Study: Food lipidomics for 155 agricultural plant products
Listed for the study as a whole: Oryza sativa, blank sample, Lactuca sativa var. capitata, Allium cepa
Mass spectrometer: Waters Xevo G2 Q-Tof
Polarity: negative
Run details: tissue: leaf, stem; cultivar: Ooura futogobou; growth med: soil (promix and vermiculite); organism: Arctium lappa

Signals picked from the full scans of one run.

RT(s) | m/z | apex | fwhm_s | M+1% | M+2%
284 | 670.5712 | 6.4e2 | 5 | - | -
284 | 1011.5396 | 5.6e2 | 8 | - | -
284 | 975.5289 | 2.5e2 | 6 | - | -
285 | 1036.5453 | 4.1e2 | 3 | - | -
285 | 694.4430 | 3.4e2 | 3 | - | -
285 | 1006.4983 | 3.1e2 | 5 | - | -
285 | 1003.5501 | 3.0e2 | 2 | - | -
285 | 1009.5290 | 2.7e2 | 4 | - | -
285 | 820.5582 | 2.2e2 | 5 | - | -
285 | 1015.5324 | 1.6e2 | 5 | - | -
285 | 503.4135 | 5.2e2 | 7 | - | -
285 | 1003.4701 | 4.3e2 | 4 | - | -
285 | 821.5672 | 4.1e2 | 4 | - | -
285 | 784.5509 | 2.5e2 | 5 | - | -
285 | 531.4399 | 1.5e2 | 6 | - | -
286 | 697.4858 | 2.8e2 | 7 | - | -
286 | 1017.5185 | 2.2e2 | 7 | - | -
287 | 123.0537 | 5.0e2 | 6 | - | -
287 | 1010.5540 | 4.1e2 | 6 | - | -
287 | 144.8830 | 2.4e2 | 6 | - | -
287 | 816.5463 | 2.1e2 | 6 | - | -
288 | 902.6665 | 5.7e2 | 6 | - | -
288 | 995.5175 | 4.4e2 | 9 | - | -
288 | 136.0514 | 1.8e2 | 7 | - | -
291 | 938.6253 | 5.8e2 | 5 | 55 | -
291 | 925.6855 | 5.5e2 | 5 | - | -
291 | 715.5031 | 5.2e2 | 4 | - | -
291 | 874.6692 | 1.7e2 | 7 | - | -
292 | 458.4356 | 6.0e2 | 4 | - | -
292 | 187.9410 | 1.5e2 | 8 | - | -
292 | 831.5990 | 5.8e2 | 7 | - | -
292 | 573.4571 | 5.0e2 | 5 | - | -
292 | 158.9753 | 2.9e2 | 14 | - | -
292 | 842.6671 | 2.3e2 | 9 | - | -
292 | 824.5485 | 2.3e2 | 8 | - | -
292 | 833.5115 | 1.5e2 | 5 | - | -
293 | 679.4735 | 3.6e2 | 3 | - | -
293 | 694.4479 | 2.6e2 | 6 | - | -
293 | 841.5719 | 2.4e2 | 4 | - | -
293 | 744.5586 | 4.6e2 | 8 | - | -
293 | 600.4833 | 4.1e2 | 6 | - | -
293 | 829.5868 | 3.7e2 | 4 | - | -
293 | 856.6144 | 3.2e2 | 8 | - | -
293 | 662.5552 | 2.1e2 | 3 | - | -
293 | 794.5626 | 2.1e2 | 11 | - | -
294 | 139.0068 | 1.8e2 | 4 | - | -
294 | 998.5315 | 5.4e2 | 5 | - | -
294 | 939.5183 | 4.9e2 | 5 | - | -
295 | 1011.5441 | 4.1e2 | 4 | - | -
295 | 990.5136 | 2.5e2 | 4 | - | -
295 | 928.6601 | 2.4e2 | 3 | - | -
296 | 195.8086 | 5.6e2 | 4 | - | -
296 | 834.6096 | 5.5e2 | 3 | - | -
296 | 585.4986 | 5.4e2 | 2 | - | -
296 | 926.4982 | 5.4e2 | 4 | - | -
296 | 925.4865 | 5.3e2 | 5 | - | -
296 | 840.5824 | 5.1e2 | 5 | - | -
296 | 672.4767 | 3.7e2 | 6 | - | -
296 | 949.5303 | 3.4e2 | 3 | - | -
296 | 862.6441 | 3.4e2 | 4 | - | -
296 | 820.5727 | 3.1e2 | 6 | - | -
296 | 987.4822 | 6.1e2 | 4 | - | -
296 | 927.4838 | 4.0e2 | 5 | - | -
296 | 800.5362 | 3.3e2 | 3 | - | -
296 | 123.0584 | 2.7e2 | 4 | - | -
296 | 975.5373 | 2.3e2 | 4 | - | -
296 | 144.8805 | 1.9e2 | 4 | - | -
296 | 1002.5525 | 1.8e2 | 5 | - | -
296 | 824.5256 | 1.6e2 | 5 | - | -
297 | 973.5373 | 5.4e2 | 4 | - | -
297 | 974.5567 | 4.3e2 | 5 | - | -
297 | 845.6459 | 3.9e2 | 5 | - | -
297 | 1004.5043 | 2.5e2 | 6 | - | -
297 | 106.0407 | 2.4e2 | 2 | - | -
297 | 697.4871 | 1.8e2 | 4 | - | -
298 | 870.6617 | 5.2e2 | 3 | - | -
298 | 884.5722 | 1.9e2 | 3 | - | -
298 | 219.8465 | 2.3e2 | 7 | - | -
298 | 1000.5192 | 3.2e2 | 3 | - | -
298 | 199.8047 | 2.4e2 | 6 | - | -
298 | 134.0349 | 1.8e2 | 6 | - | -
298 | 819.5453 | 1.7e2 | 2 | - | -
298 | 671.5575 | 2.5e2 | 3 | - | -
298 | 160.8431 | 1.5e2 | 5 | - | -
299 | 802.5699 | 6.2e2 | 4 | - | -
299 | 834.6180 | 5.6e2 | 1 | - | -
299 | 976.5409 | 3.8e2 | 5 | - | -
299 | 638.5810 | 2.8e2 | 3 | - | -
299 | 842.5833 | 2.2e2 | 3 | - | -
299 | 914.6622 | 1.6e2 | 2 | - | -
299 | 805.5733 | 6.1e2 | 2 | - | -
299 | 563.5014 | 3.4e2 | 3 | - | -
299 | 684.5880 | 3.4e2 | 1 | - | -
299 | 702.5598 | 3.0e2 | 2 | - | -
299 | 955.5068 | 2.8e2 | 3 | - | -
299 | 771.5851 | 2.4e2 | 2 | - | -
299 | 971.5329 | 4.8e2 | 1 | - | -
299 | 462.4007 | 3.5e2 | 2 | - | -
299 | 855.5183 | 2.1e2 | 2 | - | -
299 | 857.5731 | 2.1e2 | 2 | - | -
299 | 998.5289 | 4.3e2 | 2 | - | -
299 | 831.5983 | 4.2e2 | 4 | - | -
299 | 697.4701 | 3.8e2 | 2 | - | -
299 | 669.4506 | 3.5e2 | 3 | - | -
299 | 142.8789 | 2.7e2 | 2 | - | -
299 | 692.4317 | 2.7e2 | 2 | - | -
299 | 801.5394 | 2.1e2 | 2 | - | -
299 | 769.5763 | 1.8e2 | 2 | - | -
299 | 616.4708 | 1.5e2 | 2 | - | -
300 | 768.5627 | 4.3e2 | 2 | - | -
300 | 996.7078 | 3.7e2 | 2 | - | -
300 | 1012.5451 | 2.2e2 | 3 | - | -
300 | 803.5617 | 6.1e2 | 2 | - | -
300 | 955.5368 | 4.0e2 | 2 | - | -
300 | 805.5836 | 2.9e2 | 5 | - | -
300 | 893.6533 | 3.6e2 | 2 | - | -
300 | 870.6403 | 3.4e2 | 3 | - | -
300 | 100.9349 | 2.6e2 | 4 | - | -
300 | 727.5758 | 1.7e2 | 2 | - | -
300 | 841.5795 | 2.9e2 | 2 | - | -
300 | 201.9547 | 1.7e2 | 2 | - | -
301 | 956.5194 | 2.0e2 | 2 | - | -
301 | 182.8381 | 3.4e2 | 3 | - | -
301 | 124.0502 | 1.7e2 | 2 | - | -
301 | 869.6266 | 1.7e2 | 3 | - | -
301 | 793.4302 | 1.5e2 | 2 | - | -
301 | 1011.5236 | 3.8e2 | 2 | - | -
301 | 800.5348 | 3.5e2 | 2 | - | -
301 | 124.0543 | 3.1e2 | 4 | - | -
301 | 815.5727 | 3.1e2 | 5 | - | -
301 | 123.0542 | 1.9e2 | 1 | - | -
301 | 945.5064 | 5.5e2 | 1 | - | -
301 | 913.6790 | 5.2e2 | 1 | - | -
301 | 900.6710 | 4.7e2 | 6 | - | -
301 | 984.5057 | 4.4e2 | 2 | - | -
301 | 691.4201 | 3.7e2 | 3 | - | -
301 | 685.4898 | 2.7e2 | 2 | - | -
301 | 854.5870 | 1.6e2 | 4 | - | -
302 | 914.6569 | 6.1e2 | 2 | - | -
302 | 1008.5163 | 2.8e2 | 2 | - | -
302 | 827.5641 | 6.2e2 | 2 | - | -
302 | 942.6565 | 5.5e2 | 2 | - | -
302 | 917.6726 | 5.0e2 | 1 | - | -
302 | 912.6959 | 2.7e2 | 2 | - | -
302 | 990.6437 | 2.6e2 | 2 | - | -
302 | 952.6460 | 2.0e2 | 2 | - | -
302 | 901.6713 | 2.8e2 | 3 | - | -
302 | 986.5122 | 2.2e2 | 1 | - | -
302 | 535.4517 | 1.5e2 | 3 | - | -
302 | 956.5316 | 5.7e2 | 5 | - | -
302 | 997.5219 | 4.8e2 | 3 | - | -
302 | 868.5466 | 3.0e2 | 2 | - | -
302 | 805.6039 | 2.4e2 | 2 | - | -
302 | 992.5420 | 1.5e2 | 2 | - | -
303 | 917.6592 | 3.2e2 | 2 | - | -
303 | 982.5279 | 2.2e2 | 2 | - | -
303 | 901.6909 | 2.0e2 | 2 | - | -
303 | 199.7993 | 1.7e2 | 3 | - | -
303 | 563.4877 | 1.7e2 | 2 | - | -
303 | 890.6516 | 5.0e2 | 3 | - | -
303 | 1021.4916 | 4.8e2 | 2 | - | -
303 | 110.0344 | 2.5e2 | 2 | - | -
303 | 694.4434 | 2.0e2 | 3 | - | -
303 | 669.4622 | 3.8e2 | 2 | - | -
303 | 782.5685 | 3.8e2 | 1 | - | -
303 | 840.5724 | 3.1e2 | 2 | - | -
303 | 1543.1543 | 1.9e2 | 2 | - | -
303 | 942.6334 | 2.9e2 | 2 | - | -
303 | 697.4719 | 2.6e2 | 4 | - | -
303 | 901.5580 | 1.9e2 | 3 | - | -
303 | 877.6710 | 1.6e2 | 4 | - | -
304 | 988.6304 | 4.8e2 | 1 | - | -
304 | 838.5557 | 3.1e2 | 3 | - | -
304 | 943.4927 | 3.0e2 | 2 | - | -
304 | 989.6470 | 2.6e2 | 2 | - | -
304 | 841.5975 | 2.1e2 | 2 | - | -
304 | 1000.5115 | 1.8e2 | 3 | - | -
304 | 481.4292 | 2.3e2 | 1 | - | -
304 | 322.7199 | 2.2e2 | 2 | - | -
304 | 158.9738 | 2.0e2 | 1 | - | -
304 | 803.5715 | 4.1e2 | 6 | - | -
304 | 1011.5393 | 3.4e2 | 3 | - | -
304 | 194.0831 | 2.2e2 | 3 | - | -
304 | 856.5709 | 1.7e2 | 5 | - | -
304 | 988.5056 | 1.6e2 | 3 | - | -
304 | 534.4509 | 4.3e2 | 2 | - | -
304 | 828.5575 | 4.1e2 | 2 | - | -
304 | 999.5275 | 3.5e2 | 2 | - | -
304 | 121.0411 | 1.8e2 | 2 | - | -
305 | 972.5242 | 6.3e2 | 5 | - | -
305 | 535.4411 | 3.3e2 | 1 | - | -
305 | 998.5316 | 3.1e2 | 2 | - | -
305 | 868.5306 | 4.4e2 | 3 | - | -
305 | 838.5689 | 2.4e2 | 4 | - | -
305 | 815.5869 | 3.1e2 | 2 | - | -
305 | 1006.4916 | 2.8e2 | 2 | - | -
305 | 986.4984 | 2.7e2 | 2 | - | -
305 | 697.4823 | 2.6e2 | 3 | - | -
305 | 1005.4983 | 2.2e2 | 2 | - | -
305 | 672.4849 | 2.1e2 | 2 | - | -
305 | 792.5291 | 1.8e2 | 3 | - | -
305 | 888.6656 | 1.6e2 | 2 | - | -
305 | 855.5574 | 1.5e2 | 2 | - | -
305 | 997.5238 | 4.9e2 | 2 | - | -
305 | 144.8808 | 3.6e2 | 2 | - | -
305 | 890.6551 | 2.6e2 | 3 | - | -
305 | 859.6230 | 2.2e2 | 1 | - | -
305 | 136.0476 | 1.9e2 | 2 | - | -
305 | 199.8035 | 1.6e2 | 3 | - | -
306 | 672.4722 | 5.1e2 | 2 | - | -
306 | 796.5889 | 4.8e2 | 2 | 56 | -
306 | 824.5420 | 3.6e2 | 2 | - | -
306 | 123.0572 | 2.8e2 | 3 | - | -
306 | 627.4803 | 2.6e2 | 4 | - | -
306 | 1011.5526 | 2.3e2 | 2 | - | -
306 | 182.8349 | 1.8e2 | 3 | - | -
306 | 859.6385 | 4.5e2 | 2 | 65 | -
306 | 961.4981 | 1.7e2 | 3 | - | -
307 | 836.6120 | 4.6e2 | 4 | - | -
307 | 656.5893 | 4.2e2 | 3 | - | -
307 | 831.5825 | 3.2e2 | 3 | - | -
307 | 1023.5064 | 2.2e2 | 2 | - | -
307 | 551.4967 | 2.7e2 | 3 | - | -
307 | 956.5534 | 2.2e2 | 2 | - | -
307 | 868.5407 | 2.0e2 | 2 | - | -
307 | 820.5564 | 2.0e2 | 2 | - | -
307 | 646.5504 | 1.8e2 | 5 | - | -
307 | 803.5597 | 4.7e2 | 5 | - | -
307 | 972.5431 | 4.1e2 | 3 | - | -
307 | 863.6429 | 2.3e2 | 2 | - | -
307 | 144.8834 | 2.3e2 | 1 | - | -
307 | 142.8821 | 1.6e2 | 4 | - | -
307 | 627.5479 | 3.4e2 | 3 | - | -
307 | 896.6247 | 2.7e2 | 3 | - | -
307 | 887.6532 | 2.2e2 | 3 | - | -
307 | 772.5833 | 2.0e2 | 1 | - | -
307 | 134.0370 | 1.7e2 | 6 | - | -
307 | 857.6209 | 1.5e2 | 3 | - | -
308 | 840.5682 | 5.0e2 | 4 | - | -
308 | 805.5776 | 3.0e2 | 3 | - | -
308 | 959.5103 | 2.5e2 | 4 | - | -
308 | 824.5618 | 1.9e2 | 2 | - | -
308 | 870.6753 | 4.1e2 | 2 | - | -
308 | 637.5077 | 3.1e2 | 2 | - | -
308 | 137.0071 | 3.0e2 | 3 | - | -
308 | 841.5863 | 2.6e2 | 2 | - | -
308 | 673.5738 | 2.0e2 | 2 | - | -
308 | 845.6443 | 4.9e2 | 2 | - | -
308 | 870.6566 | 4.1e2 | 2 | - | -
308 | 951.5179 | 3.7e2 | 2 | - | -
308 | 1021.5139 | 3.4e2 | 2 | - | -
308 | 812.5529 | 2.5e2 | 2 | - | -
308 | 100.9343 | 3.8e2 | 3 | - | -
308 | 124.0505 | 1.6e2 | 2 | - | -
309 | 599.5309 | 3.2e2 | 2 | - | -
309 | 968.5388 | 2.2e2 | 3 | - | -
309 | 672.4669 | 4.4e2 | 2 | - | -
309 | 150.0688 | 3.6e2 | 1 | - | -
309 | 833.6076 | 3.1e2 | 3 | - | -
309 | 696.4558 | 2.3e2 | 4 | - | -
309 | 691.5643 | 3.9e2 | 2 | - | -
309 | 669.4526 | 3.1e2 | 3 | - | -
309 | 884.6739 | 2.4e2 | 3 | - | -
310 | 995.5148 | 3.2e2 | 5 | - | -
310 | 981.5550 | 3.0e2 | 4 | - | -
310 | 830.6003 | 2.7e2 | 3 | - | -
310 | 1005.5150 | 6.2e2 | 3 | 55 | -
310 | 931.5119 | 6.2e2 | 5 | - | -
310 | 199.8024 | 3.2e2 | 8 | - | -
310 | 654.6032 | 2.5e2 | 4 | - | -
310 | 320.7174 | 1.8e2 | 17 | - | -
312 | 219.8462 | 5.6e2 | 9 | - | -
312 | 986.5429 | 4.5e2 | 9 | - | -
312 | 1054.5071 | 3.6e2 | 7 | - | -
312 | 936.5233 | 3.1e2 | 8 | - | -
312 | 1026.5772 | 2.2e2 | 7 | - | -
312 | 1018.5784 | 2.1e2 | 5 | - | -
312 | 974.5502 | 2.1e2 | 6 | - | -
313 | 939.2227 | 4.4e2 | 8 | - | -
313 | 982.5544 | 3.5e2 | 8 | 99 | -
313 | 1096.4733 | 2.8e2 | 8 | - | -
313 | 1424.9750 | 2.4e2 | 9 | - | -
313 | 985.5411 | 2.1e2 | 12 | - | -
315 | 1022.5075 | 4.8e2 | 6 | - | -
315 | 221.8431 | 2.8e2 | 11 | - | -
315 | 965.5249 | 1.9e2 | 6 | - | -
316 | 1082.4303 | 5.7e2 | 8 | - | -
316 | 1084.4198 | 3.1e2 | 5 | - | -
316 | 1033.5371 | 3.0e2 | 4 | - | -
316 | 973.5528 | 2.6e2 | 7 | - | -
317 | 796.5850 | 5.7e2 | 8 | - | -
317 | 1079.4126 | 4.6e2 | 9 | - | -
317 | 1021.5583 | 4.4e2 | 12 | - | -
317 | 1032.5476 | 2.8e2 | 10 | - | -
318 | 1004.5552 | 4.8e2 | 4 | - | -
318 | 1008.5485 | 3.2e2 | 4 | - | -
318 | 991.5753 | 3.1e2 | 6 | - | -
318 | 1024.5303 | 2.8e2 | 10 | - | -
318 | 1074.5985 | 2.7e2 | 9 | - | -
318 | 961.5539 | 2.4e2 | 11 | - | -
318 | 1005.5428 | 6.3e2 | 4 | 71 | -
318 | 930.5135 | 4.5e2 | 4 | - | -
318 | 811.6142 | 2.9e2 | 6 | - | -
318 | 1071.4042 | 2.4e2 | 10 | - | -
318 | 162.8361 | 2.1e2 | 6 | - | -
319 | 1016.5812 | 3.6e2 | 11 | - | -
319 | 1001.5805 | 3.4e2 | 3 | - | -
319 | 142.8792 | 2.3e2 | 8 | - | -
319 | 785.5957 | 2.2e2 | 5 | - | -
319 | 960.5347 | 1.9e2 | 8 | - | -
320 | 905.6715 | 5.2e2 | 7 | - | -
320 | 906.6731 | 5.1e2 | 6 | - | -
320 | 770.5699 | 2.5e2 | 7 | - | -
320 | 322.7131 | 2.5e2 | 5 | - | -
321 | 1014.5771 | 2.8e2 | 5 | - | -
321 | 941.6478 | 1.8e2 | 3 | - | -
321 | 182.8344 | 1.6e2 | 4 | - | -
321 | 810.6103 | 4.1e2 | 6 | - | -
321 | 814.5608 | 2.6e2 | 3 | - | -
321 | 670.4588 | 2.4e2 | 5 | - | -
321 | 655.6092 | 2.3e2 | 4 | - | -
322 | 826.5527 | 1.5e2 | 5 | - | -
322 | 769.5794 | 2.8e2 | 6 | - | -
322 | 915.7031 | 2.2e2 | 3 | - | -
322 | 144.8815 | 2.0e2 | 12 | - | -
323 | 197.8047 | 3.6e2 | 1 | - | -
323 | 324.7071 | 2.0e2 | 4 | - | -
323 | 612.5189 | 5.5e2 | 5 | - | -
323 | 1015.5416 | 3.3e2 | 2 | - | -
323 | 826.6817 | 3.1e2 | 2 | - | -
323 | 924.6515 | 4.2e2 | 2 | - | -
323 | 863.6603 | 3.9e2 | 3 | - | -
323 | 697.4759 | 2.9e2 | 4 | - | -
324 | 1000.5738 | 6.0e2 | 3 | - | -
324 | 669.4492 | 3.2e2 | 5 | - | -
324 | 987.5370 | 2.2e2 | 2 | - | -
324 | 955.5111 | 2.1e2 | 1 | - | -
324 | 693.5834 | 2.0e2 | 2 | - | -
324 | 800.5478 | 1.8e2 | 2 | - | -
324 | 796.5934 | 5.8e2 | 2 | 39 | -
324 | 940.6835 | 4.8e2 | 2 | - | -
324 | 864.6488 | 4.5e2 | 4 | - | -
324 | 487.4802 | 3.9e2 | 2 | - | -
324 | 158.9740 | 3.6e2 | 4 | - | -
324 | 856.6131 | 2.9e2 | 3 | - | -
324 | 928.5028 | 2.5e2 | 2 | - | -
324 | 953.5027 | 2.2e2 | 3 | - | -
324 | 815.5967 | 2.1e2 | 3 | - | -
324 | 485.2789 | 1.8e2 | 2 | - | -
324 | 772.5911 | 2.9e2 | 2 | - | -
324 | 793.4286 | 1.8e2 | 2 | - | -
324 | 693.4524 | 5.6e2 | 11 | 44 | -
324 | 925.6438 | 3.4e2 | 1 | - | -
324 | 148.0538 | 1.7e2 | 2 | - | -
325 | 670.4558 | 2.0e2 | 4 | - | -
325 | 802.5562 | 6.3e2 | 3 | 61 | -
325 | 520.4417 | 5.5e2 | 5 | - | -
325 | 738.6166 | 3.8e2 | 5 | - | -
325 | 696.4776 | 3.6e2 | 10 | - | -
325 | 954.5132 | 3.5e2 | 2 | - | -
325 | 707.5033 | 2.8e2 | 2 | - | -
325 | 320.7189 | 2.2e2 | 2 | - | -
325 | 1006.5239 | 1.7e2 | 1 | - | -
325 | 974.7321 | 5.4e2 | 3 | - | -
325 | 829.5800 | 2.2e2 | 3 | - | -
325 | 874.6854 | 1.8e2 | 3 | - | -
325 | 637.6066 | 1.5e2 | 2 | - | -
325 | 796.5845 | 6.5e2 | 3 | - | -
325 | 100.9314 | 5.0e2 | 3 | - | -
325 | 735.5748 | 2.8e2 | 3 | - | -
325 | 976.7336 | 2.6e2 | 4 | - | -
325 | 955.5341 | 2.5e2 | 3 | - | -
325 | 769.5793 | 2.3e2 | 2 | - | -
326 | 136.0503 | 2.7e2 | 1 | - | -
326 | 219.8431 | 2.5e2 | 3 | - | -
326 | 734.5572 | 3.8e2 | 3 | - | -
326 | 158.9770 | 3.6e2 | 1 | - | -
326 | 726.6137 | 3.2e2 | 3 | - | -
326 | 755.6131 | 2.6e2 | 3 | - | -
326 | 722.6202 | 2.1e2 | 2 | - | -
326 | 721.6382 | 2.0e2 | 2 | - | -
326 | 709.6229 | 4.1e2 | 2 | - | -
326 | 797.5730 | 2.9e2 | 2 | - | -
326 | 142.8828 | 2.2e2 | 2 | - | -
326 | 707.5198 | 5.2e2 | 2 | - | -
326 | 491.4798 | 4.8e2 | 4 | - | -
326 | 709.6085 | 3.9e2 | 3 | - | -
326 | 726.6005 | 2.7e2 | 3 | - | -
326 | 780.6036 | 1.8e2 | 2 | - | -
326 | 668.6130 | 1.8e2 | 1 | - | -
326 | 929.5054 | 1.7e2 | 2 | - | -
327 | 803.6004 | 4.0e2 | 2 | - | -
327 | 952.5504 | 2.7e2 | 2 | - | -
327 | 137.0084 | 2.6e2 | 3 | - | -
327 | 478.4298 | 4.2e2 | 2 | - | -
327 | 731.5921 | 2.0e2 | 3 | - | -
327 | 872.7031 | 5.3e2 | 2 | - | -
327 | 493.4636 | 5.2e2 | 3 | - | -
327 | 158.9740 | 4.2e2 | 6 | - | -
327 | 826.5840 | 3.7e2 | 3 | - | -
